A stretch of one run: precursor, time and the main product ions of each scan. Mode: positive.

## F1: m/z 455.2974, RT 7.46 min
93.0697 5
97.0629 4
97.9401 4
133.1053 4
152.0632 5
160.0949 4
163.1088 3
171.0932 3
173.0804 2
173.1061 3
174.0983 5
187.1155 4
199.1621 5
201.1365 46
202.1369 9
203.1607 3
247.1698 3
249.1827 3
251.2344 4
261.1924 5
283.2599 5
333.2107 4
335.2875 2
355.3440 6
391.2767 2
397.3603 5
413.2677 3
437.3431 4
441.3750 3
448.8123 5
453.1015 3
453.3233 11
455.2990 100

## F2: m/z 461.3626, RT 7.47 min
109.1048 4
115.0495 2
123.1132 3
125.1306 4
133.0809 2
137.1284 4
139.1464 5
145.0942 3
149.0945 100
150.0968 6
165.0909 19
177.0903 2
201.0891 3
201.1420 4
203.1396 3
233.1921 3
235.0919 3
261.2515 3
283.2616 6
307.2689 5
340.7142 3
345.2726 2
359.2734 2
370.7506 3
425.3326 2
426.3410 4
427.3171 2
427.3575 12
428.3688 3
443.3483 22
444.3518 3
445.3778 2
459.2265 3
459.2659 4
459.2967 8
459.7972 5

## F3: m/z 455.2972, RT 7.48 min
83.0829 3
98.9805 2
117.0642 3
153.9218 4
161.1280 3
165.0883 2
169.0941 2
174.0893 2
175.1529 3
199.1693 3
201.1380 42
217.1882 3
225.1866 3
249.1904 2
256.2393 3
283.2634 2
313.2771 2
335.2410 3
352.3199 2
403.2969 2
437.3276 2
455.2977 100

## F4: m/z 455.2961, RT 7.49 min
84.0828 2
110.1021 2
145.0834 2
147.0871 2
156.0557 2
161.1001 3
165.0898 2
171.0955 2
175.1057 2
177.1120 2
186.1372 3
187.1243 2
198.9333 2
199.1727 2
201.1356 36
201.9598 2
202.1424 2
202.1597 2
208.1400 2
213.1470 3
219.1676 4
255.1471 2
256.2354 3
261.2567 2
308.3454 2
334.2799 2
342.3214 2
365.3385 3
395.3392 3
436.3584 2
437.3269 4
438.3379 3
450.8555 2
452.3007 2
453.3150 7
455.2979 100

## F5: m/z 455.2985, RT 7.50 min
87.0427 5
89.0605 4
98.9832 3
119.0823 4
162.1111 6
173.1097 4
175.1432 3
177.1318 4
178.9378 3
185.1757 4
186.1200 4
201.1373 57
202.1412 9
203.1772 3
204.9814 3
221.1210 4
275.2690 3
318.2064 3
333.2744 3
354.3272 4
359.2050 5
453.2674 3
455.2964 100

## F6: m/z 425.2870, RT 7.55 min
119.0947 8
133.0834 9
146.9904 10
165.0935 18
177.0916 6
187.1266 11
191.1061 6
195.1206 6
201.1334 12
203.1329 7
237.1400 5
267.1416 6
291.2395 6
320.2153 7
342.7698 7
371.2299 6
417.6939 7
425.2910 100

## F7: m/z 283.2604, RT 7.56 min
81.0693 6
88.0745 6
96.0963 7
109.1007 5
133.0842 6
208.8858 4
242.2434 3
242.2742 7
242.2979 7
254.1390 5
266.8406 6
283.2618 100

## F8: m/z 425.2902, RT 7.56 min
97.0991 5
123.0787 4
123.1132 3
144.0769 4
165.0935 15
201.1446 4
213.1005 6
221.2231 4
255.2313 5
283.2565 8
291.2126 5
368.6987 3
423.3927 4
425.2858 100

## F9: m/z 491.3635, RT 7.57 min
95.0843 6
101.0959 6
103.0349 9
121.0833 6
135.9429 5
137.1351 10
165.0864 10
168.1404 8
180.0998 6
212.1581 5
221.1157 6
227.1997 4
281.8396 5
281.9491 3
283.2634 100
283.7183 6
284.2688 12
342.3051 4
390.3167 6
396.3048 6
397.7656 4
399.2806 6
417.3139 4
488.3437 4
489.2781 3
489.4281 5

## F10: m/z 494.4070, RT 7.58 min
98.9797 2
103.0345 2
123.0639 3
135.1253 2
143.1023 2
147.0621 2
147.1152 2
155.0954 3
216.7530 3
234.1537 3
267.2706 2
283.2627 100
284.2681 14
285.2692 4
310.2557 3
315.2971 2
373.3433 2
442.8331 2
477.3712 12
491.3799 3
494.4030 5

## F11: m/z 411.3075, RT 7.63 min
83.0855 1
121.0958 1
149.0944 20
150.0984 1
409.2999 1
411.3075 100

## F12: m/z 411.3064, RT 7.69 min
81.0679 1
95.0859 1
149.0952 28
150.0979 2
161.0986 1
380.0452 1
409.2904 2
411.3071 100

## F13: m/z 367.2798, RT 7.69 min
98.1011 10
109.0962 10
147.1132 5
161.1213 10
218.2096 12
265.0219 7
266.2807 9
300.3121 6
344.9209 11
365.0562 6
365.2790 10
367.2778 100

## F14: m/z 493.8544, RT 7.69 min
80.0528 6
89.0583 8
99.0772 3
116.9679 4
118.0941 2
123.1185 2
124.0797 2
135.1130 2
144.0743 3
166.1312 3
167.8439 2
171.1344 2
175.0914 3
175.1290 2
178.1176 2
203.1778 3
211.1061 2
216.0767 4
269.2881 2
282.9064 3
283.2618 100
284.2668 14
285.2713 4
310.2702 2
322.2440 4
352.3699 4
435.2920 4
477.2892 2
477.3619 5
477.3817 5
478.3802 5
482.8565 3
485.3291 5
486.3493 3
491.8461 4

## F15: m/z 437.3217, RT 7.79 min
89.0593 2
97.0671 2
98.9826 34
116.9907 2
123.0440 1
123.1214 1
142.1628 1
151.1464 1
157.1163 1
187.1097 1
215.1262 1
217.0776 1
228.8745 1
236.2361 1
261.1646 1
261.2526 1
263.1496 1
267.1650 4
295.2111 1
296.1794 2
299.2533 1
302.1333 1
311.2864 1
340.3137 1
343.1495 1
365.0016 1
379.2635 1
399.3415 2
413.3327 1
435.2960 3
435.7246 1
435.7825 1
437.3227 100

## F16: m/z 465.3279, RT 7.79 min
82.0717 24
132.0288 26
149.0936 41
165.0861 100
183.1701 22
201.1612 20
204.8594 27
215.1569 18
224.0691 24
225.0438 22
239.1298 21
255.1693 36
284.0408 19
288.0005 14
289.2898 18
294.2837 14
297.0809 16
322.3545 17
345.2725 19
349.3285 15
366.3364 24
368.3489 17
405.2948 59
406.2842 34
406.3120 35
411.3756 32
427.3334 17
446.3816 16
462.0268 18

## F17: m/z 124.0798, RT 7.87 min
123.0852 11
124.0857 100

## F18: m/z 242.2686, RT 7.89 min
85.0954 100
186.2150 77
226.9357 92

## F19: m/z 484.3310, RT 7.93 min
89.0543 10
95.0884 6
99.1132 7
133.0850 32
137.1250 10
177.1033 7
188.1010 13
202.1381 7
206.1194 8
232.1279 9
239.2317 7
240.1544 7
248.1177 8
305.1636 8
311.2950 100
312.2943 6
333.1935 11
347.2802 6
421.2398 6
480.6860 5
481.2623 9
481.3531 22
481.4283 5
482.3140 9
482.3456 9

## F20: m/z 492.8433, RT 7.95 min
87.0425 12
89.0576 12
102.0671 16
111.1161 8
127.1060 6
133.0362 7
133.0795 12
143.1093 6
159.0991 8
171.1408 13
175.0995 6
177.1059 18
199.1059 6
199.1700 10
221.1315 6
227.2065 14
239.9876 7
268.2709 9
283.2675 12
297.2769 10
311.2944 100
312.1548 8
312.2998 27
321.7368 6
351.1717 8
481.2676 6
485.5580 7

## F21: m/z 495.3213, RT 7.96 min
89.0568 14
90.0616 4
102.0629 4
103.0681 5
124.0781 7
133.0826 22
143.1049 4
155.0832 7
168.1779 5
171.0057 5
199.1670 4
221.1413 6
227.1959 8
232.1250 4
243.0918 4
249.2580 6
252.0528 5
253.2768 5
311.2918 59
312.2950 25
343.2435 5
435.1921 6
479.2630 4
481.3593 4
492.4259 4
493.2282 4
493.3380 7
495.3251 100

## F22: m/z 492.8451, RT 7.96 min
83.0813 7
89.0597 25
98.9865 8
104.0418 7
124.0823 10
133.0885 13
143.1104 7
155.0086 7
171.1351 23
187.1469 8
188.1019 7
199.1226 17
199.1634 11
206.1227 8
210.1110 18
237.0847 7
267.2676 11
276.1499 14
283.2639 12
297.2345 8
297.2778 8
311.2959 100
312.3035 31
313.3055 10
322.3453 9
331.1684 8
346.8064 7
351.7110 13
389.3188 7
432.3208 7
446.2434 9
475.4023 7
484.3297 7
485.3326 11
487.3157 10
489.9216 8

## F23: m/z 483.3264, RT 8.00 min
85.0927 2
97.0996 2
109.1072 2
115.1121 2
117.0891 2
133.0843 4
169.0966 2
173.1495 4
175.1391 2
177.1095 2
202.1827 2
239.0981 2
267.2672 2
283.1814 2
311.2943 7
311.9461 2
312.3001 5
313.3029 2
331.2071 2
331.2571 2
347.2956 2
358.3486 3
377.2044 2
400.1861 2
416.8214 2
439.7579 2
442.2103 2
461.9483 2
463.3973 9
464.4089 8
465.3770 4
472.2794 2
480.4236 3
480.7978 2
481.3529 10
483.3274 100

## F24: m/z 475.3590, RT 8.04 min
87.0434 4
98.9824 12
123.1179 6
143.9876 5
152.9034 5
155.0970 5
199.1377 3
245.0338 4
267.1664 4
283.2617 4
283.2891 5
288.0637 5
309.2688 5
311.2926 100
312.2960 38
367.2847 4
372.2800 4
396.4296 4
472.3351 8
473.3164 6
473.3563 6

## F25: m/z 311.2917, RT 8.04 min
83.0826 6
85.1004 3
86.1079 3
95.0811 3
105.0679 3
137.1303 3
139.9823 5
216.8845 2
242.2847 3
249.2616 3
270.2766 3
271.3016 3
292.8859 3
293.1946 3
309.1241 2
309.3183 2
311.2918 100

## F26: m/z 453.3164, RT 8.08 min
98.9859 3
151.1411 4
201.1362 23
202.1405 4
219.1652 6
267.7577 3
354.0237 3
383.3467 4
396.3075 4
413.2053 4
433.3629 5
435.2788 3
451.3193 3
453.3174 100

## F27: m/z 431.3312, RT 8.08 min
79.0429 2
95.0857 3
98.9830 3
119.0659 2
119.0825 3
120.0879 3
159.1179 3
165.0474 2
165.0892 100
166.0891 6
167.0727 3
172.0225 3
174.9826 2
183.2102 2
205.1146 10
304.2408 3
311.2434 5
311.2915 46
312.2465 2
312.2949 11
313.0791 2
313.2878 3
414.3272 3
429.2777 4
429.3224 4
429.3710 3
429.7661 3

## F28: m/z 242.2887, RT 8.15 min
85.0990 100
114.1346 35

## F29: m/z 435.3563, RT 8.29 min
83.0843 3
89.0579 2
98.9815 100
107.0852 2
116.9933 7
152.1001 4
164.9874 4
194.9943 4
195.9937 2
202.0452 3
213.0025 4
228.9969 3
267.1064 2
267.1609 2
311.2927 11
312.3009 10
433.3047 3

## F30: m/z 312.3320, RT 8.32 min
83.0846 55
97.0643 55
109.0988 59
139.1107 49
144.1404 100
212.2009 35
270.2567 61
270.2861 45
295.1800 67
308.8994 45

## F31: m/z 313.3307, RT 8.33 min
100.0744 100
142.0806 87
153.1208 66
159.0641 45
163.1519 60
199.1072 57
272.2793 36
311.7471 47
313.3285 100

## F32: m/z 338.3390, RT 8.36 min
81.0714 8
83.0527 9
83.0834 9
95.0756 11
110.1026 10
111.1143 14
114.0902 18
117.0680 10
121.1041 9
127.0708 10
128.1033 7
142.1203 11
143.1442 10
163.1422 9
185.1672 7
193.1922 9
214.8778 9
223.1451 6
240.2268 6
268.2570 11
296.3253 16
303.2993 21
308.8979 5
320.3152 8
321.3094 34
322.3215 5
336.3345 9
338.3428 100

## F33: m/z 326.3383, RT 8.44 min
131.0858 5
140.0770 5
147.0356 6
176.8763 6
195.1195 5
211.2231 5
228.0007 8
261.9066 9
282.2693 5
284.2938 47
285.2933 5
307.0270 5
310.3119 10
324.2942 6
324.3271 6
326.3401 100

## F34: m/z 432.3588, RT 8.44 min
98.9826 100
109.1010 21
110.1027 7
111.1189 6
135.0774 14
137.0946 5
151.0716 6
164.0761 7
165.0861 11
166.0927 13
167.0949 4
173.0967 4
175.1119 5
176.0807 5
179.0020 5
189.0861 10
191.1046 57
193.0778 5
196.9669 5
197.0048 6
198.9943 8
203.1051 9
210.9904 6
213.0047 5
217.1194 6
218.1377 5
226.9518 5
227.1755 4
311.2930 6
331.1449 4
347.3021 4
363.2618 4
394.3722 5
401.2340 4
430.4097 4
432.3632 33

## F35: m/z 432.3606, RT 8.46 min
98.9605 6
98.9823 100
99.1138 6
109.0989 18
116.9937 8
151.0733 6
152.0833 9
162.0658 6
164.0811 15
165.0878 23
166.0906 15
177.0762 5
182.9917 5
187.0761 11
189.0877 9
190.0937 7
191.1059 71
192.1041 5
194.9952 10
197.0090 8
205.1080 6
216.1081 5
228.9946 9
234.1578 5
267.0889 5
267.1705 13
283.0909 6
348.7767 5
355.1725 5
393.3746 5
403.3170 5
414.3463 6
415.3547 5
429.9586 5
430.2757 6
430.3766 12

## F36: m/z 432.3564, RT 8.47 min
87.0782 5
95.0847 5
98.9823 100
107.0853 5
119.0864 5
137.1302 11
152.0833 21
155.0897 5
163.0743 13
164.0812 15
165.0903 23
165.1636 5
167.0640 4
169.0615 6
177.1145 7
180.9756 9
181.9798 5
187.1408 5
189.0859 15
191.1072 44
193.0837 7
197.0104 8
198.9898 6
203.1039 9
217.0016 5
231.1260 5
232.9904 5
267.1765 8
268.3202 4
301.0904 5
320.0977 7
400.3390 5
414.3315 7
430.2885 8
430.3761 8
432.3599 48

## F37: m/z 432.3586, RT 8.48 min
80.9719 4
98.9826 100
99.1169 6
109.0970 8
113.9883 9
116.9922 14
124.1254 6
133.0853 5
135.0796 5
147.0723 4
149.1018 6
151.0737 6
152.0840 5
164.0856 4
165.0659 5
165.0898 8
166.0925 9
178.9971 9
180.9766 7
185.0878 4
188.0858 4
189.0801 5
191.1047 34
192.1072 4
205.1166 6
249.2528 4
267.1706 8
295.3010 4
344.9881 9
414.3399 5
415.2621 5
415.3596 4
420.8404 6
430.3183 9
430.3955 4
432.3557 39

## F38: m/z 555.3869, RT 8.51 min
86.0578 3
89.0579 4
117.0520 3
117.0898 3
124.0891 2
125.1301 2
132.9832 1
133.0839 2
141.1541 1
145.0816 2
154.1677 1
165.0868 1
173.0868 2
199.1669 1
223.0566 2
259.0369 1
261.1845 1
282.2792 3
283.1770 1
284.2649 2
313.3059 4
317.3119 1
331.2112 2
386.3505 1
477.1002 1
511.3868 1
533.3005 1
535.4573 11
535.5364 2
536.4667 2
552.4308 2
552.4796 5
553.4103 4
553.4896 3
553.8445 1
555.3860 100

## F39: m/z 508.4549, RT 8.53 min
85.0999 17
89.0582 9
117.0946 11
140.9590 6
142.0222 16
151.0928 6
157.1229 8
163.1441 8
175.1281 7
185.1319 7
226.1292 6
256.2674 10
257.2594 11
271.2701 5
284.2948 8
293.2892 5
310.0565 6
310.7603 11
311.2924 100
312.3032 10
313.2963 6
338.3471 5
370.3530 5
416.2483 14
428.3508 8
462.3957 6
469.3577 5
489.2974 6
489.3548 5
491.3625 6
491.4330 58
491.9432 11
492.4353 10
496.8730 6
506.3459 8
506.3901 9

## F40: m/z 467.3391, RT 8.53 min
83.0462 8
149.1282 7
163.0955 7
165.1660 10
167.0683 7
212.9836 7
213.1577 6
223.8308 6
224.0507 7
234.1943 5
241.1511 7
255.1993 6
266.2793 8
278.1535 5
285.2011 6
290.1402 6
311.1234 7
313.2878 8
395.2446 6
405.2715 8
420.2604 5
422.3614 7
424.0923 5
446.3759 6
447.4051 8
449.3785 7
464.2521 7
464.3930 8
465.3644 6
467.3332 100

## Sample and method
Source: Homo sapiens
Acquired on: maXis impact HD
Preparation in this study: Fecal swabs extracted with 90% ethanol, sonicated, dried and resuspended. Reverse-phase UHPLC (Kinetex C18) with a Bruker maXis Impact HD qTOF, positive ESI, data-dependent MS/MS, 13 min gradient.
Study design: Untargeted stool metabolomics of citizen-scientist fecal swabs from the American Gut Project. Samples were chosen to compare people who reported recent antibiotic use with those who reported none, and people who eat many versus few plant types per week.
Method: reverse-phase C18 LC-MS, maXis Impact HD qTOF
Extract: 90% ethanol-water
Material: stool (fecal swab)
Project: American Gut Phase 1 - Metabolomics
Keywords: human, stool, fecal, metabolome
